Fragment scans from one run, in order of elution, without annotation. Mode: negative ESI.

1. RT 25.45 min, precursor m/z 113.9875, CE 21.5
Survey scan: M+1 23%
strong (>30%): 68.9942 69.9976
medium (5-30%): 97.9297 113.9874
weak (<5%): 57.0331 58.0585 59.0486 71.0467 71.0507

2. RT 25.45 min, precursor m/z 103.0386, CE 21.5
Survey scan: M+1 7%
strong (>30%): 57.0330
medium (5-30%): 59.0487 68.0863 100.9245 103.0387

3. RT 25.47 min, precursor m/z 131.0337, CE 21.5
strong (>30%): 87.0438 99.9244 113.9249
medium (5-30%): 85.0646 131.0332

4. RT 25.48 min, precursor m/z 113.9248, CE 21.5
strong (>30%): 68.9942 69.9976 113.9249
medium (5-30%): 97.9297
weak (<5%): 57.0329 59.0486 82.1146

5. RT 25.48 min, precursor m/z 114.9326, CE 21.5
strong (>30%): 68.9942 99.9243 114.9326
medium (5-30%): 97.9298

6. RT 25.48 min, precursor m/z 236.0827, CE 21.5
strong (>30%): 70.9617 174.0083 176.0248 178.0398
medium (5-30%): 70.9575 83.9097 91.9300 103.9186 173.0903 192.0036 203.9399 204.9400

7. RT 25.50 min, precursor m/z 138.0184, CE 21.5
strong (>30%): 138.0183
medium (5-30%): 108.0199
weak (<5%): 63.0534 69.9027 94.0470

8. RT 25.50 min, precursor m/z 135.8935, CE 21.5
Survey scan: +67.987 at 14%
strong (>30%): 135.8935
medium (5-30%): 54.0427 71.1020 93.0332 129.9064
weak (<5%): 51.9333

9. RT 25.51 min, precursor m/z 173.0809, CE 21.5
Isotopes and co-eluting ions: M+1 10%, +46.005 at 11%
strong (>30%): 111.0801 173.0808
medium (5-30%): 70.9122 99.9242 112.0830 116.9274 129.8779

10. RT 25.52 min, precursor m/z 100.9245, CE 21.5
strong (>30%): 100.9245
weak (<5%): 59.0744 66.0249 69.0806

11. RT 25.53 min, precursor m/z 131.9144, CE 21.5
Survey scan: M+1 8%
strong (>30%): 115.9193
medium (5-30%): 99.9242 100.9320
weak (<5%): 64.0071

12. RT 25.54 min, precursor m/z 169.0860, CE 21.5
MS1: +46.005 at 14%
strong (>30%): 125.0958 169.0858
medium (5-30%): 71.0488 125.0594

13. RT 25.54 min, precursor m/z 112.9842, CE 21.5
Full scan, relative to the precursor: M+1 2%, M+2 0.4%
strong (>30%): 68.9942
medium (5-30%): 112.9842
weak (<5%): 59.0487

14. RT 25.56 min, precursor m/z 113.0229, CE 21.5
strong (>30%): 68.9942
weak (<5%): 59.0487

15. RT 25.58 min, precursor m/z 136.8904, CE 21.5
strong (>30%): 136.8905
medium (5-30%): 93.0330
weak (<5%): 89.9187 93.0443

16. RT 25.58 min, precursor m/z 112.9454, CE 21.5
strong (>30%): 68.9942
weak (<5%): 59.0487

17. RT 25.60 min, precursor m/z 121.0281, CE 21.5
strong (>30%): 121.0281
medium (5-30%): 70.0832 70.0874
weak (<5%): 87.9140 94.0282 105.9144

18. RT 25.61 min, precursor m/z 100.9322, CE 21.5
strong (>30%): 100.9321
weak (<5%): 71.1034

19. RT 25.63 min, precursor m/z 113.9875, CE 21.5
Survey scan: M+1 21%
strong (>30%): 68.9942 69.9975
medium (5-30%): 59.0486 69.9182 69.9226 97.9299 113.9875
weak (<5%): 57.0329 76.9199

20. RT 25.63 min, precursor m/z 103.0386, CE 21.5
strong (>30%): 57.0331 103.0386
medium (5-30%): 59.0486

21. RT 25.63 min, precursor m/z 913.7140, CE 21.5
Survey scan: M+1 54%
strong (>30%): 166.9646 168.0292 272.7695 317.7463 440.3995 494.9704 654.9531

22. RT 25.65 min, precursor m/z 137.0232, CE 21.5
strong (>30%): 93.0331 93.0441 137.0231

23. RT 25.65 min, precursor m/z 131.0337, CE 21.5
strong (>30%): 69.9778 69.9819 87.0436 99.9244 113.9249
medium (5-30%): 76.0331 79.9468 85.0642 131.0339

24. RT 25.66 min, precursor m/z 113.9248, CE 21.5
strong (>30%): 68.9942 69.9976 113.9249
medium (5-30%): 97.9298
weak (<5%): 57.0331 59.0489

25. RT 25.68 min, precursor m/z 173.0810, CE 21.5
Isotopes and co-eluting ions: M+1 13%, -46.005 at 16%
strong (>30%): 70.0839 111.0801 173.0808
medium (5-30%): 54.9328 64.0824 145.0342

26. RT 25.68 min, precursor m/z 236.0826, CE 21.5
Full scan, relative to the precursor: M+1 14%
strong (>30%): 176.0241 178.0398 236.0811
medium (5-30%): 91.9298 103.9188 174.0082 203.9411 204.9397

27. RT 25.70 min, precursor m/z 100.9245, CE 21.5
strong (>30%): 100.9245
weak (<5%): 85.9818

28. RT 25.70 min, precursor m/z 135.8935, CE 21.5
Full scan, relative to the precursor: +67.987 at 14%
strong (>30%): 135.8934
medium (5-30%): 70.2953 70.2994 74.4420
weak (<5%): 54.1862 55.8596 93.2468

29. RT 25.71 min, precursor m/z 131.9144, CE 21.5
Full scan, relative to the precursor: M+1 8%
strong (>30%): 115.9193
medium (5-30%): 99.9243
weak (<5%): 55.9885 70.0972 100.9321 116.9271

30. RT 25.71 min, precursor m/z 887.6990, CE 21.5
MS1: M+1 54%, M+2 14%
strong (>30%): 174.0641 183.1559 371.2210 410.8560 450.3271

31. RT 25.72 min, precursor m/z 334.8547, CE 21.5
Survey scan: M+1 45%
strong (>30%): 244.8230
medium (5-30%): 70.9101 243.8175
weak (<5%): 72.0030 94.0836 248.0388 298.0077 333.0631

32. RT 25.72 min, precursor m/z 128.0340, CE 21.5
strong (>30%): 71.1047 128.0336
medium (5-30%): 52.0618 95.0940

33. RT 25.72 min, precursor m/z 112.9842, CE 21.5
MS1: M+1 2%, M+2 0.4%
strong (>30%): 68.9942
medium (5-30%): 112.9842
weak (<5%): 59.0487 70.9617

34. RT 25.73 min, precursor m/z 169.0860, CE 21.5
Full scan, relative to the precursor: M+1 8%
strong (>30%): 125.0958 169.0860
medium (5-30%): 71.0486 143.8954
weak (<5%): 56.0700 72.0811 74.8731

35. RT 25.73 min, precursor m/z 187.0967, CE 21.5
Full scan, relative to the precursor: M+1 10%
strong (>30%): 125.0957 187.0968
medium (5-30%): 142.8970 143.8976 158.8919 159.8928
weak (<5%): 51.9718 75.9323

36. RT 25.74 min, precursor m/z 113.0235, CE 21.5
strong (>30%): 68.9942
weak (<5%): 59.0488

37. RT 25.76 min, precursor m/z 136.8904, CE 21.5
strong (>30%): 136.8904
medium (5-30%): 93.0331 93.0443
weak (<5%): 59.0095 108.8979 119.9752

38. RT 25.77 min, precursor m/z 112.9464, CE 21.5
strong (>30%): 68.9942
weak (<5%): 59.0487

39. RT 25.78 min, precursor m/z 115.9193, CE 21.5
strong (>30%): 115.9193
medium (5-30%): 99.9243

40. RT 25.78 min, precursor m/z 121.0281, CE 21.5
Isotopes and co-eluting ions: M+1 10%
strong (>30%): 121.0281
medium (5-30%): 70.0825 70.0867

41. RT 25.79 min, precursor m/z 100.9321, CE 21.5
strong (>30%): 100.9321
weak (<5%): 70.4770

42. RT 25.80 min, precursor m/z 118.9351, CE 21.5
strong (>30%): 71.1030 100.9245
medium (5-30%): 99.9241 101.9224

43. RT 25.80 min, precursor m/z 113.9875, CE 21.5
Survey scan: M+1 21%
strong (>30%): 68.9942 69.9976
medium (5-30%): 97.9300 113.9876
weak (<5%): 57.0331

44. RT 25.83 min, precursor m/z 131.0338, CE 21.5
strong (>30%): 71.1041 87.0435 99.9242 113.9248
medium (5-30%): 71.0974 110.9563 131.0337

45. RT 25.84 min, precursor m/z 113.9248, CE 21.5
strong (>30%): 68.9942 69.9976 113.9249
medium (5-30%): 59.0487 97.9300

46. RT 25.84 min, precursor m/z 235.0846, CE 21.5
strong (>30%): 71.1034 90.9320 106.9271 128.9845 145.0158 146.9588 202.9393
medium (5-30%): 55.0514 98.9474 102.9317 178.0397 213.2633

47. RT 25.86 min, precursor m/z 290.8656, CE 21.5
strong (>30%): 69.9802 258.8756
medium (5-30%): 80.1032 112.9840 164.8879 195.0547

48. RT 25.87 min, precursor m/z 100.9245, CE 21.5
strong (>30%): 100.9245
weak (<5%): 74.8988 94.0595

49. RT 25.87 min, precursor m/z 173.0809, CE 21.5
strong (>30%): 70.0818 111.0801 129.8778 173.0807
medium (5-30%): 59.0122 99.9238 116.9273 145.0343

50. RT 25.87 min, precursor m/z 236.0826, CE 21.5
strong (>30%): 176.0242 178.0399 236.0817
medium (5-30%): 58.0895 61.0385 66.9313 85.0434 86.0897 91.9299 103.9186 107.9247 112.9844 117.9816 174.0089

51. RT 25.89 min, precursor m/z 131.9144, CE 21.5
strong (>30%): 115.9193
medium (5-30%): 99.9242
weak (<5%): 68.9371 69.0735 71.1044 95.9574 100.9320

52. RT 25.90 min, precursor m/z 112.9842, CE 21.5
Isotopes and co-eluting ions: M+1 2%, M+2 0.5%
strong (>30%): 68.9942
medium (5-30%): 112.9841
weak (<5%): 59.0487 69.9896

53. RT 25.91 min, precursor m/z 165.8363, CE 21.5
strong (>30%): 165.8363
medium (5-30%): 70.9966 71.0003 113.1027
weak (<5%): 87.0861 122.1659

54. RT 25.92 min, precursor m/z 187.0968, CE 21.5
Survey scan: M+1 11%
strong (>30%): 125.0959 143.8977 158.8919 159.8929 187.0968
medium (5-30%): 99.9245 115.9191 142.8971
weak (<5%): 73.9250 85.9695 103.1002 137.0316

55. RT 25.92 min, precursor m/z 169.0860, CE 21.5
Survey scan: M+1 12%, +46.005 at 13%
strong (>30%): 125.0957 169.0860
medium (5-30%): 53.0267 71.0488 100.0412 125.0597 131.0386 134.8627
weak (<5%): 98.1343 117.0843

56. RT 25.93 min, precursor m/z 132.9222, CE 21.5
strong (>30%): 115.9193
medium (5-30%): 100.9322 132.9221
weak (<5%): 116.9195

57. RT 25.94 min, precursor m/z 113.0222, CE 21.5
strong (>30%): 68.9942
weak (<5%): 59.0487

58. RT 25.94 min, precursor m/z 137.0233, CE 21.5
strong (>30%): 93.0328 137.0230
medium (5-30%): 93.0438 117.0370

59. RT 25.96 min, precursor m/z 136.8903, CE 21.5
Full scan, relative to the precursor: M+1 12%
strong (>30%): 136.8905
medium (5-30%): 93.0333 93.0442

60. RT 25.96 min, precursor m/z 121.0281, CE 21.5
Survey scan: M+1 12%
strong (>30%): 121.0281
weak (<5%): 53.0222 63.9755 64.0536 94.0283 112.9010

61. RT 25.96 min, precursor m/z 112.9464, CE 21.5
strong (>30%): 68.9942
weak (<5%): 59.0486

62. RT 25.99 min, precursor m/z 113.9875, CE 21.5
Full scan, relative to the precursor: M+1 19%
strong (>30%): 68.9942 69.9976
medium (5-30%): 70.9956 97.9299 113.9876
weak (<5%): 57.0331 59.0487

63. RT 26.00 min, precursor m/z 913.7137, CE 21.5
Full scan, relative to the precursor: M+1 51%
strong (>30%): 71.0473 71.0515 257.7214 311.2921 344.3838 593.2706 652.8882 747.5544

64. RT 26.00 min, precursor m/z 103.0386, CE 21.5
strong (>30%): 57.0330
medium (5-30%): 59.0487 73.9351 103.0389

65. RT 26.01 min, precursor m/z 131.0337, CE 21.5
strong (>30%): 87.0436 99.9243 113.9249
medium (5-30%): 71.0120 85.0644 131.0332

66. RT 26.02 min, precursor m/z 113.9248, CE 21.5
strong (>30%): 68.9942 69.9975 113.9248
medium (5-30%): 97.9298
weak (<5%): 57.0329 59.0485

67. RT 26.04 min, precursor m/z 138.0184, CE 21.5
strong (>30%): 138.0184
medium (5-30%): 70.4612 70.4656 108.0201
weak (<5%): 55.6785

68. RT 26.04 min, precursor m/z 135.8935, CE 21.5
strong (>30%): 69.8207 135.8935
weak (<5%): 69.8456 76.6994 78.0589 91.5060

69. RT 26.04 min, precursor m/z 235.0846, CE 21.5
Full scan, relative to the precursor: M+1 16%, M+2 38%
strong (>30%): 71.1028 90.9319 98.9476 102.9322 103.9185 106.9271 128.9842 145.0157 146.9588 199.8500 202.9388
medium (5-30%): 50.0595 52.9723 116.9377 118.0969

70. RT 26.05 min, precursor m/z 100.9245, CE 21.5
strong (>30%): 100.9245
weak (<5%): 71.1007 71.1027 81.0033

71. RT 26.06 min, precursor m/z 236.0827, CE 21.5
strong (>30%): 69.9765 69.9807 91.9299 103.9184 176.0241 178.0400
medium (5-30%): 145.9300 186.1794 203.9403 204.9394 236.0799

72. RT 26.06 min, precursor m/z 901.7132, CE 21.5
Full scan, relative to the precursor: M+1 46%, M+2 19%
strong (>30%): 71.1039 108.0796 595.3267 626.0632 689.3871
medium (5-30%): 99.9230 117.9250

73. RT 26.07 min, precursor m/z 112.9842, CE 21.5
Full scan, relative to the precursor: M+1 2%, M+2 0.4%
strong (>30%): 68.9942
medium (5-30%): 112.9842
weak (<5%): 59.0487 70.4761

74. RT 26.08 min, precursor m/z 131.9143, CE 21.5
strong (>30%): 115.9193
medium (5-30%): 99.9241 100.9320
weak (<5%): 100.9251 114.0198 119.8924

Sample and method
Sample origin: Solanum lycopersicum
Mass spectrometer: Thermo Q Exactive Plus Orbitrap
Study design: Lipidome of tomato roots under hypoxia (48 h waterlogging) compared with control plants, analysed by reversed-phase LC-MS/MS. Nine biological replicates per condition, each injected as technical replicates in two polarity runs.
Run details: extract: isopropanol/chloroform/methanol lipid extraction; material: roots; strain: Moneymaker; treatment: control (no waterlogging); method: C30 reversed phase, negative mode
Data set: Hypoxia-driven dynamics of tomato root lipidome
